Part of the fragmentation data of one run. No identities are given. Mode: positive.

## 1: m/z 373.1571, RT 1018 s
mass         height
=========================
242.069      1.00
130.110      0.68
244.082      0.14
214.036      0.13
187.069      0.12
242.988      0.12
257.008      0.11
255.991      0.11
356.011      0.11
169.995      0.07
169.083      0.06
131.082      0.05
225.065      0.04
159.051      0.04
118.058      0.04
215.127      0.03
302.327      0.03

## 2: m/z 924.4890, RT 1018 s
mass         height
=========================
811.352      1.00
896.434      0.31
754.389      0.25
601.321      0.18
641.329      0.17
812.379      0.17
897.445      0.09
573.324      0.09
613.312      0.06
488.209      0.04
755.350      0.03

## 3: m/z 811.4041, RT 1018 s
mass         height
=========================
754.382      1.00
641.331      0.90
488.210      0.71
755.347      0.51
642.304      0.49
613.386      0.39
460.225      0.26
324.208      0.23
494.229      0.19
614.423      0.18
489.203      0.18
783.399      0.18
793.440      0.14
601.266      0.13
698.344      0.10
470.358      0.08
784.303      0.08
495.332      0.08
347.092      0.08
726.453      0.07
573.294      0.07
432.224      0.06
739.366      0.06
699.278      0.06
738.433      0.05
602.211      0.05
626.250      0.05
415.186      0.05
437.258      0.05
625.287      0.04
756.082      0.04
325.255      0.04
431.240      0.04
461.248      0.04
511.337      0.04
318.087      0.03

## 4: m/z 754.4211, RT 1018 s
mass         height
=========================
641.309      1.00
642.309      0.22
726.418      0.15
613.327      0.14
614.327      0.07
324.180      0.07
431.130      0.06
727.358      0.05
318.089      0.05
403.152      0.04

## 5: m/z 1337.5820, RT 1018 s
mass         height
=========================
1319.566     1.00
1309.603     0.64
1320.600     0.60
1310.680     0.31
1167.503     0.25
1224.408     0.24
889.456      0.18
1225.431     0.14
1054.571     0.14
1301.650     0.14
1206.553     0.12
1302.507     0.12
884.369      0.11
1036.357     0.11
1318.476     0.09
1019.594     0.08
1149.398     0.08
885.307      0.08
866.326      0.08
640.372      0.07
1292.756     0.07
1026.448     0.06
1207.540     0.06
1020.454     0.06
701.198      0.06
867.504      0.06
662.229      0.06
1112.369     0.06
923.230      0.06
1263.600     0.06
1179.711     0.06
719.357      0.06
772.258      0.05
1110.359     0.05
962.395      0.05
658.138      0.05

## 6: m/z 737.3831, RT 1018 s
mass         height
=========================
719.290      1.00
720.428      0.43
709.358      0.16
718.250      0.09
624.282      0.09
567.252      0.07
702.426      0.06
467.275      0.05
701.299      0.04
625.235      0.04
493.404      0.04
511.182      0.04
722.075      0.04
663.367      0.04
728.179      0.04
452.218      0.03
710.490      0.03
645.616      0.03

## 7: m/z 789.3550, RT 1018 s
mass         height
=========================
601.254      1.00
573.379      0.32
602.245      0.32
574.470      0.18
488.215      0.08
431.125      0.06
583.338      0.06
575.158      0.04
619.208      0.04
556.273      0.03

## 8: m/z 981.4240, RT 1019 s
mass         height
=========================
765.380      1.00
811.310      0.79
924.389      0.60
925.314      0.51
766.397      0.41
812.362      0.37
697.345      0.34
698.317      0.29
963.400      0.26
595.275      0.25
906.331      0.24
652.342      0.19
937.432      0.19
641.326      0.18
680.300      0.17
868.480      0.14
964.368      0.14
482.331      0.13
907.408      0.12
596.326      0.12
708.282      0.11
699.323      0.11
919.442      0.10
653.336      0.08
494.339      0.08
681.230      0.08
945.447      0.07
794.360      0.06
483.379      0.05
946.291      0.05
793.312      0.05
936.407      0.05
709.238      0.05
623.243      0.05
642.282      0.05
437.124      0.04

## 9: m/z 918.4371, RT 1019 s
mass         height
=========================
805.386      1.00
833.359      0.71
748.435      0.56
806.360      0.56
595.275      0.46
765.493      0.45
635.281      0.43
749.412      0.34
834.424      0.30
791.294      0.20
596.314      0.18
708.426      0.17
766.318      0.15
900.520      0.12
789.312      0.11
636.231      0.11
819.291      0.10
862.186      0.08
488.248      0.08
790.410      0.08
709.344      0.07
792.540      0.07
777.260      0.07
663.241      0.06
681.292      0.05
637.343      0.05
807.284      0.05
680.299      0.05
901.477      0.04
605.161      0.04
729.308      0.04
820.539      0.04
775.352      0.04
482.040      0.03

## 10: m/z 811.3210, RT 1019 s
mass         height
=========================
595.331      1.00
641.268      0.79
754.343      0.75
698.341      0.45
793.255      0.38
755.295      0.26
736.330      0.26
596.264      0.23
642.296      0.18
527.187      0.16
482.256      0.14
494.310      0.14
528.262      0.12
510.250      0.11
756.761      0.10
663.205      0.10
651.698      0.10
699.358      0.09
767.248      0.09
504.248      0.08
425.139      0.08
750.318      0.08
794.322      0.07
758.125      0.06
623.337      0.06
709.284      0.05
624.553      0.05
737.264      0.05
795.269      0.05
766.431      0.04
437.250      0.04
620.476      0.04
775.261      0.04
708.238      0.04
692.093      0.04
674.314      0.04

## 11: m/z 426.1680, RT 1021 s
mass         height
=========================
378.170      1.00
408.110      0.43
380.175      0.34
379.142      0.24
309.104      0.22
409.104      0.13
327.081      0.08
381.157      0.08
332.124      0.05
310.065      0.05
261.021      0.03
407.466      0.03

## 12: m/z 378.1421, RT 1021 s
mass         height
=========================
332.158      1.00
261.021      0.86
333.113      0.60
262.044      0.40
278.973      0.34
233.123      0.12
280.045      0.10
233.984      0.05

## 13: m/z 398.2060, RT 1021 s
mass         height
=========================
380.109      1.00
326.126      0.80
381.103      0.28
327.075      0.12
379.315      0.11
309.048      0.11
285.085      0.06
308.085      0.06
312.915      0.05
354.081      0.05
368.949      0.05
328.140      0.04
330.146      0.04
267.150      0.03
370.189      0.03

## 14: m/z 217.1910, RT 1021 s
mass         height
=========================
159.100      1.00
147.141      0.82
199.169      0.81
145.121      0.57
175.099      0.42
189.184      0.30
173.193      0.18
157.177      0.18
172.119      0.16
200.015      0.13
174.087      0.12
190.123      0.10
143.071      0.09
161.170      0.09
105.040      0.09
188.208      0.09
133.150      0.08
148.099      0.07
122.146      0.07
160.067      0.07
171.132      0.05
131.148      0.05
107.106      0.05
135.135      0.05
71.021       0.04
109.097      0.04
162.178      0.03

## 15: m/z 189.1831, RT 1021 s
mass         height
=========================
133.108      1.00
147.094      0.96
161.126      0.56
119.071      0.49
95.056       0.21
109.075      0.14
81.043       0.11
173.096      0.11
162.118      0.11
105.065      0.11
134.127      0.08
146.092      0.08
148.081      0.07
171.933      0.06
144.975      0.06
160.152      0.05
144.030      0.05
121.058      0.05
93.028       0.03
171.090      0.03
119.999      0.03

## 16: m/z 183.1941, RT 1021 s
mass         height
=========================
155.137      1.00
138.179      0.90
127.086      0.12
156.116      0.11
139.158      0.10
70.018       0.06

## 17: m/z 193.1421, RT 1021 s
mass         height
=========================
175.091      1.00
166.122      0.33
105.082      0.29
107.112      0.24
70.027       0.19
165.047      0.19
152.082      0.09
87.117       0.08
151.142      0.07
164.083      0.07
138.032      0.06
150.117      0.06
119.066      0.05
98.060       0.05
137.160      0.04
71.067       0.04
179.012      0.04
149.171      0.04
81.019       0.04
124.095      0.03
95.134       0.03
109.079      0.03

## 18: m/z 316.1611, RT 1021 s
mass         height
=========================
270.126      1.00
168.115      0.75
180.120      0.28
271.096      0.24
169.107      0.24
288.136      0.23
167.084      0.20
225.086      0.20
103.064      0.18
181.116      0.15
131.100      0.13
298.127      0.12
91.009       0.07
289.135      0.06
253.045      0.04
280.128      0.04
226.017      0.03

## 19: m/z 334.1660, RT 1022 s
mass         height
=========================
288.142      1.00
289.125      0.22
316.136      0.21
306.181      0.09
260.150      0.08
270.111      0.08
168.054      0.07
317.111      0.06
185.072      0.06

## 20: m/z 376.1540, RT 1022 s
mass         height
=========================
358.178      1.00
330.151      0.80
331.159      0.27
346.182      0.23
359.098      0.22
332.157      0.17
347.135      0.14
348.100      0.13
316.171      0.10
357.222      0.09
312.113      0.08
333.132      0.05
349.174      0.05
304.154      0.04
228.105      0.03

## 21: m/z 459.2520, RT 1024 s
mass         height
=========================
374.146      1.00
375.166      0.18
267.115      0.11
295.131      0.08
442.204      0.08
227.109      0.07
340.136      0.06
362.207      0.05
285.214      0.04
345.173      0.04
346.137      0.04
199.089      0.04

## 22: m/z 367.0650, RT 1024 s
mass         height
=========================
277.090      1.00
349.060      0.42
278.041      0.18
350.098      0.08

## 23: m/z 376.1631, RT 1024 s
mass         height
=========================
277.060      1.00
259.018      0.28
278.025      0.24
260.133      0.04

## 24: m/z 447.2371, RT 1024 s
mass         height
=========================
419.191      1.00
349.079      0.76
429.234      0.75
428.300      0.60
420.209      0.45
430.206      0.39
391.188      0.30
333.158      0.27
418.144      0.23
402.371      0.22
401.128      0.22
431.097      0.15
392.185      0.12
299.134      0.11
404.193      0.11
334.246      0.11
358.290      0.11
373.298      0.10
317.117      0.10
288.111      0.10
411.304      0.09
278.055      0.08
289.119      0.08
331.142      0.07
410.180      0.07
384.103      0.07
432.115      0.07
282.066      0.06
385.105      0.06
405.112      0.06
316.025      0.06
301.066      0.05
363.132      0.05
374.208      0.05
366.188      0.05
277.250      0.05

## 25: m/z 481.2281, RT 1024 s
mass         height
=========================
463.221      1.00
339.144      0.73
390.167      0.47
250.099      0.36
398.152      0.35
301.181      0.35
464.193      0.29
334.164      0.22
340.164      0.22
379.179      0.19
437.194      0.18
396.203      0.15
221.236      0.13
251.078      0.12
380.228      0.10
302.146      0.10
391.198      0.09
438.179      0.09
397.224      0.09
233.113      0.08
399.190      0.08
255.107      0.08
362.240      0.07
331.141      0.07
335.175      0.06
395.127      0.05
347.159      0.05
274.979      0.05
249.108      0.04
234.124      0.04
368.311      0.04
219.125      0.04
435.357      0.04
366.195      0.03

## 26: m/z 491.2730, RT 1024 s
mass         height
=========================
473.309      1.00
455.367      0.43
472.243      0.20
474.179      0.17
437.300      0.15
463.227      0.12
462.302      0.10
446.194      0.09
444.143      0.08
464.191      0.08
447.166      0.06
297.083      0.05
454.205      0.05
331.206      0.05
380.097      0.04
387.223      0.04
419.174      0.04
448.142      0.04
377.107      0.04
349.339      0.03
445.170      0.03
325.101      0.03

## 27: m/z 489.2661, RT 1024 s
mass         height
=========================
471.288      1.00
461.210      0.24
453.295      0.24
472.199      0.22
444.135      0.14
462.176      0.12
435.351      0.09
446.158      0.08
402.996      0.07
429.273      0.07
393.110      0.06
376.115      0.05
407.140      0.05
447.215      0.05
417.219      0.05
445.195      0.04
349.150      0.04
425.161      0.04
423.348      0.04
473.018      0.03
305.210      0.03
342.132      0.03
155.011      0.03
291.143      0.03

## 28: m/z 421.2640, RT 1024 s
mass         height
=========================
403.240      1.00
404.197      0.70
393.221      0.69
394.196      0.42
402.276      0.34
375.211      0.32
335.192      0.21
292.219      0.21
376.217      0.20
379.246      0.19
392.130      0.18
385.218      0.17
378.124      0.17
347.063      0.15
309.127      0.15
293.211      0.15
350.183      0.14
239.189      0.14
291.130      0.14
360.111      0.14
253.167      0.14
405.154      0.12
365.230      0.11
282.161      0.10
317.230      0.09
303.248      0.09
336.138      0.08
295.011      0.08
264.156      0.08
333.207      0.08
185.134      0.07
147.056      0.07
279.172      0.07
227.110      0.07
273.013      0.07
157.057      0.07

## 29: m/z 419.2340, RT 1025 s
mass         height
=========================
401.203      1.00
402.215      0.77
391.214      0.41
392.248      0.25
375.781      0.22
333.291      0.22
349.235      0.18
357.164      0.15
403.299      0.13
291.240      0.13
309.183      0.12
251.169      0.11
377.232      0.11
322.691      0.11
355.240      0.09
373.285      0.09
209.090      0.08
331.783      0.08
263.282      0.08
334.283      0.07
273.056      0.07
359.286      0.07
390.418      0.07
304.282      0.07
305.997      0.06
374.184      0.06
316.089      0.06
295.169      0.06
292.016      0.06
207.127      0.05
215.139      0.05
335.102      0.05
127.094      0.05
277.111      0.05
261.037      0.05
175.106      0.05

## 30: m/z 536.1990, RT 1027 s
mass         height
=========================
508.182      1.00
518.154      0.61
509.142      0.34
519.143      0.23
490.145      0.11
517.226      0.09
491.222      0.08
507.206      0.07
282.185      0.07
423.153      0.04
392.154      0.03

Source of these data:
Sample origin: Trichophyton erinacei
Acquired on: Orbitrap Fusion
Sample: material: culture broth extract; medium: Sabouraud dextrose broth; strain: IMI 101051; extract: HP-20 resin, acetone eluate
Data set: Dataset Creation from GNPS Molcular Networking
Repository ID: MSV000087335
